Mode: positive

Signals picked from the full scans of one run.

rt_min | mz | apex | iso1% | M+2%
5.91 | 561.378 | 3.6e3 | 39 | -
5.92 | 584.370 | 4.4e3 | 28 | -
5.92 | 542.320 | 3.3e3 | 32 | -
5.92 | 229.139 | 3.2e3 | - | -
5.92 | 257.979 | 3.1e3 | - | -
5.92 | 566.322 | 2.9e3 | - | -
5.93 | 291.646 | 5.6e3 | 34 | -
5.93 | 393.262 | 2.9e3 | 21 | -
5.94 | 440.275 | 2.9e3 | - | -
5.94 | 296.294 | 3.7e3 | - | -
5.95 | 603.538 | 2.8e3 | - | -
5.95 | 125.085 | 2.8e3 | - | -
5.95 | 247.891 | 2.0e3 | - | -
5.95 | 579.292 | 3.0e3 | 31 | -
5.95 | 635.250 | 2.7e3 | 32 | -
5.95 | 247.894 | 2.1e3 | - | -
5.96 | 395.276 | 2.6e3 | 29 | -
5.96 | 627.291 | 2.5e3 | - | -
5.96 | 442.352 | 1.6e4 | 23 | -
5.96 | 703.574 | 4.4e3 | - | -
5.97 | 503.185 | 3.8e3 | 29 | -
5.97 | 548.275 | 3.0e3 | - | -
5.97 | 570.285 | 2.7e3 | 39 | -
5.97 | 566.275 | 2.6e3 | 42 | -
5.97 | 564.241 | 2.3e3 | - | -
5.97 | 521.198 | 2.0e3 | - | -
5.97 | 282.625 | 2.0e3 | - | -
5.97 | 659.251 | 8.0e3 | 28 | -
5.97 | 621.302 | 2.4e3 | - | -
5.97 | 282.621 | 2.3e3 | - | -
5.98 | 603.291 | 1.5e4 | - | -
5.98 | 659.245 | 7.9e3 | 29 | -
5.98 | 643.283 | 7.0e3 | 34 | 16
5.98 | 330.129 | 4.1e3 | 39 | -
5.98 | 349.101 | 2.1e3 | 37 | -
5.99 | 303.646 | 1.1e4 | 33 | -
5.99 | 546.281 | 4.2e3 | 29 | -
5.99 | 652.290 | 2.1e3 | - | -
5.99 | 590.321 | 6.2e3 | 26 | -
5.99 | 500.273 | 5.6e3 | - | -
5.99 | 361.272 | 5.4e3 | - | -
5.99 | 473.196 | 5.0e3 | 19 | -
5.99 | 516.240 | 4.3e3 | - | -
5.99 | 386.327 | 4.1e3 | - | -
5.99 | 460.275 | 2.3e3 | - | -
6.00 | 524.272 | 9.7e3 | 25 | -
6.00 | 479.186 | 8.9e3 | 25 | -
6.00 | 540.239 | 7.3e3 | - | -
6.00 | 302.213 | 6.5e3 | 17 | -
6.00 | 497.197 | 6.5e3 | 22 | -
6.00 | 504.307 | 6.5e3 | 19 | -
6.00 | 258.623 | 5.4e3 | - | -
6.00 | 484.278 | 3.1e3 | 29 | -
6.01 | 270.622 | 7.0e3 | - | -
6.01 | 188.918 | 8.5e3 | - | -
6.01 | 101.951 | 7.9e3 | - | -
6.01 | 231.908 | 7.1e3 | - | -
6.01 | 273.955 | 5.4e3 | - | -
6.01 | 319.197 | 4.7e3 | - | -
6.01 | 558.289 | 4.0e3 | - | -
6.01 | 147.085 | 3.0e3 | - | -
6.01 | 77.039 | 3.0e3 | - | -
6.02 | 628.293 | 8.3e3 | 28 | -
6.02 | 321.622 | 8.2e3 | 42 | -
6.02 | 271.656 | 6.3e3 | 42 | -
6.02 | 621.285 | 5.3e3 | 23 | -
6.02 | 333.623 | 5.1e3 | 40 | -
6.02 | 313.634 | 3.6e3 | 45 | -
6.02 | 330.123 | 3.4e3 | - | -
6.02 | 588.313 | 2.7e3 | - | -
6.02 | 483.245 | 2.6e3 | - | -
6.02 | 551.315 | 2.5e3 | - | -
6.03 | 457.400 | 1.5e4 | 23 | -
6.03 | 283.657 | 3.3e3 | 48 | -
6.03 | 645.283 | 2.9e3 | - | -
6.03 | 437.375 | 2.6e3 | - | -
6.03 | 391.244 | 4.4e3 | 32 | -
6.03 | 327.076 | 3.6e3 | 19 | -
6.04 | 82.017 | 3.1e3 | - | -
6.05 | 385.340 | 4.3e3 | - | -
6.05 | 165.045 | 2.6e3 | - | -
6.06 | 385.344 | 4.3e3 | - | -
6.06 | 257.975 | 3.2e3 | - | -
6.06 | 313.234 | 2.5e3 | - | -
6.07 | 289.153 | 3.7e3 | - | -
6.07 | 249.918 | 2.0e3 | - | -
6.07 | 239.966 | 9.1e3 | - | -
6.08 | 282.903 | 4.7e3 | - | -
6.08 | 472.341 | 3.1e3 | 39 | -
6.08 | 266.932 | 2.3e3 | - | -
6.09 | 506.286 | 2.2e3 | 31 | -
6.09 | 299.892 | 2.0e3 | - | -
6.09 | 233.077 | 2.1e3 | - | -
6.10 | 616.345 | 1.8e4 | 24 | 6
6.10 | 327.650 | 5.4e3 | 29 | -
6.10 | 654.294 | 2.9e3 | 32 | -
6.11 | 603.529 | 2.6e3 | - | -
6.11 | 468.364 | 2.2e3 | 29 | -
6.11 | 266.247 | 2.0e3 | - | -
6.11 | 245.914 | 2.0e3 | - | -
6.11 | 606.552 | 2.0e3 | - | -
6.11 | 330.335 | 8.3e3 | 22 | -
6.11 | 272.933 | 8.0e3 | - | -
6.11 | 466.292 | 6.6e3 | 22 | -
6.12 | 282.281 | 2.5e3 | - | -
6.12 | 235.169 | 8.9e3 | 17 | -
6.12 | 370.355 | 5.7e3 | - | -
6.12 | 363.288 | 4.4e3 | 24 | -
6.12 | 391.244 | 4.2e3 | 21 | -
6.12 | 225.911 | 3.8e3 | - | -
6.12 | 82.014 | 3.2e3 | - | -
6.13 | 386.326 | 7.2e3 | 30 | -
6.13 | 229.139 | 3.2e3 | - | -
6.13 | 247.894 | 2.0e3 | - | -
6.13 | 528.308 | 6.1e3 | 26 | -
6.13 | 273.646 | 5.6e3 | 25 | -
6.13 | 504.307 | 5.4e3 | 29 | -
6.13 | 217.104 | 4.1e3 | - | -
6.13 | 530.321 | 3.5e3 | 28 | -
6.13 | 219.896 | 2.8e3 | - | -
6.13 | 475.411 | 2.6e3 | - | -
6.14 | 442.353 | 7.4e3 | 28 | -
6.14 | 530.316 | 3.2e3 | - | -
6.14 | 417.336 | 2.6e3 | - | -
6.14 | 266.935 | 2.1e3 | - | -
6.14 | 479.258 | 4.2e3 | - | -
6.14 | 492.241 | 3.4e3 | - | -
6.14 | 365.132 | 2.2e3 | - | -
6.15 | 246.623 | 4.9e3 | 26 | -
6.15 | 476.275 | 4.6e3 | 27 | -
6.15 | 314.280 | 3.5e3 | - | -
6.15 | 570.355 | 8.8e3 | 30 | -
6.15 | 395.276 | 4.5e3 | 25 | -
6.15 | 332.328 | 3.3e3 | 27 | -
6.16 | 546.355 | 1.1e4 | 29 | -
6.16 | 304.653 | 2.6e3 | 53 | -
6.16 | 292.655 | 3.0e3 | 44 | -
6.16 | 568.336 | 2.1e3 | - | -
6.17 | 279.233 | 1.5e4 | 18 | -
6.17 | 462.297 | 4.6e3 | - | -
6.17 | 496.567 | 1.4e4 | - | -
6.17 | 309.625 | 8.8e3 | 34 | -
6.17 | 597.283 | 6.1e3 | 29 | -
6.17 | 478.327 | 4.5e3 | - | -
6.17 | 336.219 | 3.8e3 | - | -
6.17 | 564.314 | 2.8e3 | 46 | 27
6.17 | 603.297 | 2.6e3 | 33 | -
6.17 | 515.313 | 2.3e3 | 57 | -
6.18 | 276.654 | 4.7e3 | - | -
6.18 | 286.310 | 3.9e3 | - | -
6.18 | 301.635 | 3.1e3 | 47 | -
6.18 | 534.295 | 2.9e3 | 30 | -
6.18 | 268.301 | 2.2e3 | - | -
6.18 | 450.356 | 2.7e3 | 31 | -
6.19 | 419.276 | 2.7e3 | 27 | -
6.20 | 437.188 | 2.4e3 | - | -
6.20 | 340.320 | 4.7e3 | 26 | -
6.20 | 229.139 | 3.2e3 | - | -
6.20 | 359.174 | 2.9e3 | 27 | -
6.20 | 257.210 | 2.4e3 | - | -
6.21 | 301.075 | 3.6e3 | - | -
6.21 | 82.015 | 3.2e3 | - | -
6.21 | 257.979 | 2.9e3 | - | -
6.21 | 522.351 | 2.6e3 | 29 | -
6.21 | 502.288 | 4.5e3 | - | -
6.21 | 165.991 | 3.2e3 | - | -
6.22 | 125.085 | 3.2e3 | - | -
6.22 | 61.008 | 5.8e3 | - | -
6.22 | 259.631 | 4.5e3 | - | -
6.22 | 129.979 | 2.7e3 | - | -
6.23 | 217.104 | 3.9e3 | - | -
6.23 | 229.142 | 3.2e3 | - | -
6.24 | 260.922 | 2.0e3 | - | -
6.24 | 303.231 | 5.1e3 | - | -
6.24 | 499.212 | 4.3e3 | 22 | -
6.24 | 271.629 | 4.1e3 | - | -
6.24 | 542.256 | 3.3e3 | - | -
6.25 | 526.290 | 5.1e3 | 23 | -
6.25 | 332.331 | 9.3e3 | 25 | -
6.25 | 796.540 | 9.2e3 | 45 | 12
6.25 | 548.297 | 8.6e3 | 25 | -
6.25 | 340.658 | 5.9e3 | 32 | -
6.25 | 363.288 | 5.3e3 | 23 | -
6.25 | 412.342 | 3.2e3 | - | -
6.25 | 664.342 | 2.6e3 | - | -
6.25 | 331.136 | 2.5e3 | - | -
6.26 | 645.299 | 4.1e3 | 33 | 49
6.26 | 481.203 | 3.2e3 | - | -
6.26 | 680.306 | 2.8e3 | - | -
6.26 | 605.309 | 7.1e3 | 32 | -
6.26 | 630.307 | 4.8e3 | 30 | -
6.26 | 661.265 | 4.0e3 | 29 | -
6.26 | 334.629 | 3.1e3 | 40 | -
6.26 | 398.326 | 2.6e3 | - | -
6.26 | 284.668 | 2.2e3 | - | -
6.27 | 600.349 | 1.3e4 | 25 | 7
6.27 | 757.468 | 9.3e3 | - | -
6.27 | 319.651 | 2.8e3 | - | -
6.27 | 611.247 | 2.4e3 | - | -
6.27 | 297.261 | 2.3e3 | - | -
